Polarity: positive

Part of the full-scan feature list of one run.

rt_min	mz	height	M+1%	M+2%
17.08	714.698	2.4e1	-	-
17.08	265.969	1.8e1	-	-
17.09	562.543	3.2e1	-	-
17.09	674.657	2.7e1	-	-
17.09	633.611	2.7e1	-	-
17.09	737.563	1.0e1	-	-
17.10	604.587	3.6e1	-	-
17.10	591.562	2.7e1	-	-
17.10	631.590	2.4e1	-	-
17.10	680.486	2.4e1	-	-
17.10	744.509	6.1e0	-	-
17.11	736.543	2.2e1	-	-
17.11	112.102	1.5e1	-	-
17.11	149.935	1.1e1	-	-
17.12	766.555	2.6e1	-	-
17.12	560.522	2.3e1	-	-
17.12	656.623	1.6e1	-	-
17.12	595.587	3.2e1	-	-
17.12	443.337	2.6e1	-	-
17.12	574.542	2.5e1	-	-
17.12	563.527	2.4e1	-	-
17.13	561.492	2.7e1	-	-
17.13	672.634	2.7e1	-	-
17.13	507.463	1.7e1	-	-
17.13	111.020	1.7e1	-	-
17.13	758.750	1.1e1	-	-
17.14	644.600	2.7e1	-	-
17.14	129.986	2.2e1	-	-
17.14	797.660	1.3e1	-	-
17.14	503.424	1.0e1	-	-
17.14	719.543	7.3e0	-	-
17.15	524.525	3.4e1	-	-
17.15	600.547	2.0e1	-	-
17.15	102.091	1.9e1	-	-
17.15	732.724	1.7e1	-	-
17.16	616.579	3.3e1	-	-
17.16	579.571	2.7e1	-	-
17.16	698.227	2.5e1	-	-
17.16	521.480	2.0e1	-	-
17.16	147.937	1.3e1	-	-
17.16	798.682	9.1e0	-	-
17.17	562.533	3.4e1	-	-
17.17	648.628	3.2e1	-	-
17.17	487.372	3.1e1	-	-
17.17	690.685	3.0e1	-	-
17.17	419.318	2.9e1	-	-
17.17	706.693	2.8e1	-	-
17.17	686.659	2.3e1	-	-
17.17	585.510	1.7e1	-	-
17.17	524.520	3.1e1	-	-
17.17	158.963	2.2e1	-	-
17.17	406.333	2.1e1	-	-
17.17	642.613	1.9e1	-	-
17.17	527.433	1.4e1	-	-
17.17	699.209	1.4e1	-	-
17.17	105.959	1.0e1	-	-
17.18	609.609	3.6e1	-	-
17.18	540.554	3.2e1	-	-
17.18	548.517	3.1e1	-	-
17.18	574.528	2.8e1	-	-
17.18	692.686	2.7e1	-	-
17.18	406.327	2.6e1	-	-
17.18	685.193	1.9e1	-	-
17.18	112.093	1.6e1	-	-
17.18	611.507	1.0e1	-	-
17.18	304.975	9.1e0	-	-
17.19	581.591	3.0e1	-	-
17.19	226.958	2.8e1	-	-
17.19	551.526	2.5e1	-	-
17.19	532.485	2.3e1	-	-
17.19	583.615	1.3e1	-	-
17.19	359.251	1.3e1	-	-
17.19	639.670	1.1e1	-	-
17.20	522.509	2.5e1	-	-
17.20	355.290	2.2e1	-	-
17.20	586.539	1.7e1	-	-
17.20	698.214	1.7e1	-	-
17.20	707.713	1.1e1	-	-
17.21	441.303	3.0e1	-	-
17.21	627.560	2.2e1	-	-
17.21	626.560	2.1e1	-	-
17.21	391.288	1.8e1	-	-
17.21	570.461	1.8e1	-	-
17.21	533.463	1.6e1	-	-
17.22	630.593	3.2e1	-	-
17.22	704.712	3.0e1	-	-
17.22	535.500	2.1e1	-	-
17.22	673.622	1.7e1	-	-
17.22	149.027	1.2e1	-	-
17.23	605.581	3.1e1	-	-
17.23	443.331	3.0e1	-	-
17.23	657.599	2.2e1	-	-
17.23	532.382	1.8e1	-	-
17.23	331.213	1.5e1	-	-
17.23	399.322	2.9e1	-	-
17.23	537.506	2.5e1	-	-
17.23	643.601	2.0e1	-	-
17.23	731.724	9.1e0	-	-
17.23	721.730	9.1e0	-	-
17.24	617.583	2.9e1	-	-
